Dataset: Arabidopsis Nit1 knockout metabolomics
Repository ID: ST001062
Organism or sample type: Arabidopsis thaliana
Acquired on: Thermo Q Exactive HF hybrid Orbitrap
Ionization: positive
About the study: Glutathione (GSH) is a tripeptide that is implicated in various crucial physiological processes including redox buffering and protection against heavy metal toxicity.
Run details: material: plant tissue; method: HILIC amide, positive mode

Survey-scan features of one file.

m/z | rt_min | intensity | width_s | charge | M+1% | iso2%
517.2035 | 6.33 | 1.7e6 | 2 | - | - | -
151.0789 | 6.34 | 5.5e6 | 4 | 1 | 6 | -
256.1392 | 6.35 | 8.1e6 | 4 | 1 | 11 | -
487.1928 | 6.35 | 5.6e6 | 3 | 1 | 31 | -
239.1126 | 6.35 | 4.6e6 | 3 | - | - | -
326.1270 | 6.35 | 1.4e6 | 4 | - | - | -
145.0497 | 6.35 | 1.2e6 | 2 | - | - | -
205.1007 | 6.35 | 6.6e6 | 2 | - | - | -
150.0551 | 6.35 | 6.0e6 | 3 | 1 | 10 | 11
313.1317 | 6.35 | 4.1e6 | 4 | 1 | 15 | -
168.0657 | 6.35 | 3.2e6 | 2 | - | - | -
400.1571 | 6.35 | 3.1e6 | 2 | - | - | -
215.1506 | 6.35 | 2.0e6 | 3 | - | - | -
507.1646 | 6.35 | 1.8e6 | 3 | - | - | -
508.1886 | 6.35 | 1.6e6 | 4 | - | - | -
207.1381 | 6.36 | 5.6e6 | 2 | - | - | -
473.2021 | 6.36 | 4.1e6 | 2 | 1 | 29 | -
490.2288 | 6.36 | 2.0e6 | 2 | - | - | -
210.0795 | 6.36 | 1.5e6 | 5 | - | - | -
180.1019 | 6.36 | 1.2e6 | 3 | - | - | -
231.1340 | 6.36 | 1.1e6 | 3 | - | - | -
506.2236 | 6.37 | 2.2e6 | 3 | - | - | -
308.1494 | 6.37 | 7.8e6 | 3 | 2 | 35 | -
74.0965 | 6.38 | 1.3e6 | 4 | - | - | -
483.1646 | 6.39 | 1.8e6 | 3 | 1 | 22 | -
288.1080 | 6.40 | 4.6e6 | 3 | 1 | 14 | -
234.0199 | 6.40 | 3.6e6 | 12 | - | - | -
210.0877 | 6.40 | 1.9e6 | 4 | 1 | 8 | -
158.0813 | 6.40 | 1.9e6 | 14 | - | - | -
150.1126 | 6.41 | 3.5e6 | 4 | 1 | 4 | -
608.1593 | 6.41 | 3.4e6 | 10 | - | - | -
374.2025 | 6.41 | 3.0e6 | 3 | 1 | 17 | -
130.0500 | 6.41 | 2.7e6 | 8 | - | - | -
255.1124 | 6.41 | 2.3e6 | 8 | 1 | 20 | -
429.0765 | 6.41 | 1.6e6 | 9 | 1 | 12 | -
257.1169 | 6.41 | 1.2e6 | 2 | - | - | -
502.1713 | 6.42 | 3.6e6 | 3 | 1 | 27 | -
76.0758 | 6.42 | 3.5e6 | 2 | 1 | 3 | -
207.0693 | 6.42 | 3.3e6 | 3 | 1 | 5 | -
385.1068 | 6.42 | 2.4e6 | 2 | 1 | 24 | -
492.2083 | 6.43 | 3.6e6 | 3 | 1 | 21 | -
492.2442 | 6.43 | 3.3e6 | 4 | 1 | 23 | -
611.1612 | 6.43 | 2.7e6 | 3 | 1 | 23 | -
272.1361 | 6.43 | 2.1e6 | 5 | 1 | 13 | -
102.1279 | 6.43 | 1.4e6 | 15 | - | - | -
290.1536 | 6.43 | 1.2e6 | 3 | - | - | -
146.0635 | 6.43 | 2.3e6 | 15 | - | - | -
118.0863 | 6.43 | 2.3e6 | 6 | - | - | -
76.0758 | 6.44 | 4.5e6 | 2 | 1 | 2 | -
340.1611 | 6.44 | 3.5e6 | 3 | - | - | -
158.1177 | 6.44 | 1.9e6 | 2 | - | - | -
194.1543 | 6.45 | 1.2e6 | 27 | - | - | -
231.1706 | 6.46 | 1.5e6 | 4 | 1 | 15 | -
326.1446 | 6.46 | 1.3e6 | 3 | 1 | 18 | -
199.1885 | 6.46 | 1.2e6 | 25 | - | - | -
88.0758 | 6.46 | 9.6e6 | 9 | - | - | -
413.1027 | 6.46 | 4.7e6 | 9 | - | - | -
443.1598 | 6.46 | 3.5e6 | 3 | 1 | 23 | -
218.0459 | 6.46 | 2.7e6 | 14 | 1 | 12 | -
116.0707 | 6.46 | 2.0e6 | 3 | - | - | -
333.1560 | 6.47 | 3.8e6 | 3 | 1 | 16 | -
660.1534 | 6.48 | 4.3e6 | 3 | 1 | 36 | 14
266.1025 | 6.48 | 1.5e6 | 3 | 1 | 14 | -
230.1865 | 6.48 | 1.2e6 | 4 | 1 | 8 | -
177.1058 | 6.48 | 4.9e6 | 4 | 1 | 8 | 5
74.0965 | 6.48 | 1.9e6 | 6 | - | - | -
341.1744 | 6.48 | 1.5e6 | 4 | 1 | 15 | -
359.2179 | 6.49 | 1.5e6 | 2 | 1 | 20 | -
158.0271 | 6.50 | 4.4e6 | 14 | - | - | -
160.1333 | 6.50 | 2.9e6 | 6 | - | - | -
163.1329 | 6.50 | 2.1e6 | 34 | - | - | -
255.1584 | 6.50 | 1.2e6 | 3 | - | - | -
490.2287 | 6.51 | 5.4e6 | 3 | 1 | 27 | -
197.1730 | 6.51 | 1.9e6 | 30 | - | - | -
518.2601 | 6.51 | 1.7e6 | 2 | 1 | 23 | -
174.1127 | 6.52 | 2.0e6 | 4 | 1 | 11 | -
160.0969 | 6.52 | 1.5e6 | 4 | 1 | 9 | -
483.1648 | 6.53 | 2.0e6 | 3 | 1 | 20 | -
288.1081 | 6.54 | 9.2e6 | 2 | 1 | 15 | -
181.0530 | 6.54 | 7.2e6 | 3 | 1 | 7 | 4
118.0864 | 6.54 | 2.9e6 | 7 | 1 | 7 | -
74.0965 | 6.54 | 2.6e6 | 4 | - | - | -
397.1726 | 6.54 | 2.0e6 | 2 | - | - | -
285.1231 | 6.54 | 1.9e6 | 2 | - | - | -
190.1076 | 6.54 | 1.9e6 | 8 | 1 | 10 | -
104.1071 | 6.54 | 1.8e6 | 14 | - | - | -
548.1914 | 6.54 | 1.5e6 | 2 | - | - | -
358.2074 | 6.54 | 1.4e6 | 2 | - | - | -
411.1876 | 6.54 | 1.3e6 | 2 | - | - | -
245.0593 | 6.54 | 1.3e6 | 2 | - | - | -
330.1761 | 6.54 | 5.9e6 | 2 | 1 | 11 | -
285.1482 | 6.54 | 5.7e6 | 2 | 1 | 13 | -
438.1974 | 6.54 | 5.4e6 | 2 | 1 | 23 | -
249.0872 | 6.54 | 3.9e6 | 2 | 1 | 11 | -
355.1184 | 6.54 | 3.3e6 | 2 | - | - | -
130.0500 | 6.54 | 2.9e6 | 4 | - | - | -
442.2189 | 6.54 | 2.7e6 | 2 | - | - | -
356.1707 | 6.54 | 2.2e6 | 2 | 1 | 16 | -
151.0966 | 6.54 | 1.9e6 | 2 | - | - | -
129.0659 | 6.54 | 1.8e6 | 2 | - | - | -
